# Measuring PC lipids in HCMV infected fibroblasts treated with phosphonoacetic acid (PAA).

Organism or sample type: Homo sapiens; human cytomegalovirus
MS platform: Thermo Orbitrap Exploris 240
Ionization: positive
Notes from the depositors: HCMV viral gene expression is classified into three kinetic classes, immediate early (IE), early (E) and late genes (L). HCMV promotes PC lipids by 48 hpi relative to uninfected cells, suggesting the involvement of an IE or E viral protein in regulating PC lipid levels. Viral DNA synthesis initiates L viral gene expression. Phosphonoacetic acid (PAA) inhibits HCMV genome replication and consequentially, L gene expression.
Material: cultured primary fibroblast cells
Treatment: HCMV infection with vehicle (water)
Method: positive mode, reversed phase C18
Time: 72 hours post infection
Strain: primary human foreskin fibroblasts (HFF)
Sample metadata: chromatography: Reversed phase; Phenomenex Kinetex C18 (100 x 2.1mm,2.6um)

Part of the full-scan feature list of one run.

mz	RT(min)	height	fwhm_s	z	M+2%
684.628	9.13	3.8e5	9	1	-
763.765	9.13	3.7e5	6	1	-
828.683	9.13	3.4e5	24	1	-
671.558	9.13	3.0e5	7	1	-
708.650	9.13	2.7e5	7	1	-
812.652	9.13	2.3e5	8	1	-
750.697	9.13	2.2e5	9	1	-
736.681	9.13	1.6e5	7	-	-
678.603	9.13	1.4e5	6	-	-
876.685	9.13	1.2e5	16	-	-
624.236	9.13	1.0e5	19	-	-
762.218	9.13	9.9e4	31	-	-
687.533	9.13	8.3e4	7	-	-
317.172	9.13	6.6e4	10	-	-
666.603	9.14	5.0e5	8	1	10
853.687	9.14	2.3e5	22	-	-
592.457	9.14	1.0e5	19	-	-
692.522	9.14	9.0e4	17	-	-
631.566	9.14	8.2e4	9	-	-
444.405	9.14	7.8e4	15	-	-
722.749	9.14	6.2e4	4	-	-
621.630	9.16	1.1e5	5	-	-
496.420	9.16	6.5e4	11	-	-
919.698	9.18	8.5e4	12	-	-
945.714	9.18	7.1e4	10	-	-
649.592	9.19	1.2e5	4	-	-
468.389	9.19	6.4e4	9	-	-
422.326	9.21	1.2e5	13	-	-
1030.805	9.21	8.8e4	9	-	-
419.316	9.21	8.6e4	12	-	-
852.645	9.24	4.8e5	7	1	-
874.625	9.24	2.1e5	4	-	-
879.703	9.24	1.9e5	18	-	-
205.086	9.24	6.3e4	7	-	-
852.683	9.26	4.0e5	30	-	-
640.298	9.26	6.1e4	16	-	-
856.679	9.27	5.5e5	7	1	-
880.677	9.27	1.2e5	13	-	-
681.706	9.27	1.0e5	21	-	-
654.678	9.27	8.5e4	8	-	-
835.239	9.27	8.3e4	11	-	-
902.689	9.27	8.1e4	16	-	-
686.439	9.27	7.2e4	20	-	-
1300.282	9.29	5.0e5	4	1	-
765.744	9.29	4.6e5	5	1	-
878.700	9.29	3.8e5	19	-	-
614.623	9.29	2.7e5	6	-	-
878.662	9.29	1.8e5	6	1	-
258.180	9.29	1.1e5	20	-	-
944.709	9.29	1.0e5	31	-	-
614.483	9.29	9.3e4	16	-	-
718.537	9.29	9.2e4	9	-	-
570.457	9.29	9.0e4	11	-	-
306.290	9.29	8.3e4	18	-	-
943.696	9.29	8.1e4	6	-	-
942.694	9.29	7.6e4	9	-	-
808.602	9.30	3.6e5	4	-	-
458.420	9.30	1.8e5	11	-	-
679.430	9.30	9.9e4	4	-	-
1075.713	9.30	8.8e4	21	-	-
590.478	9.30	8.6e4	28	-	-
1056.820	9.30	8.4e4	9	-	-
304.229	9.30	8.1e4	12	-	-
533.439	9.30	7.1e4	40	-	-
394.347	9.30	6.5e4	16	-	-
920.710	9.32	5.5e5	16	1	-
896.710	9.32	5.0e5	23	1	-
822.673	9.32	2.7e5	23	1	-
834.616	9.32	1.0e5	10	-	-
720.698	9.34	2.6e5	5	-	-
550.410	9.34	7.8e4	26	-	-
612.182	9.34	7.1e4	25	-	-
536.394	9.34	6.0e4	7	-	-
763.765	9.35	6.8e5	5	1	-
735.734	9.35	4.8e5	5	1	-
843.731	9.35	4.6e5	13	1	16
749.750	9.35	4.5e5	6	1	-
692.619	9.35	1.8e5	4	-	-
714.616	9.35	1.4e5	5	-	-
693.622	9.35	1.3e5	5	-	-
670.598	9.35	1.3e5	6	-	-
1088.921	9.35	1.2e5	4	-	-
855.703	9.35	9.1e4	28	-	-
784.584	9.35	7.5e4	5	-	-
919.697	9.35	6.9e4	8	-	-
907.260	9.37	1.0e5	17	-	-
489.313	9.37	8.7e4	77	-	-
790.624	9.37	7.6e4	5	-	-
869.682	9.37	6.5e4	8	-	-
520.436	9.37	6.4e4	18	-	-
663.533	9.38	2.9e5	5	-	-
1037.835	9.38	2.0e5	4	1	-
669.614	9.38	1.6e5	4	-	-
341.305	9.38	1.4e5	10	-	-
779.556	9.38	8.8e4	24	-	-
224.201	9.38	7.8e4	13	-	-
840.574	9.38	6.9e4	12	-	-
238.167	9.38	6.8e4	29	-	-
698.666	9.40	7.7e5	5	1	-
712.681	9.40	5.7e5	5	1	-
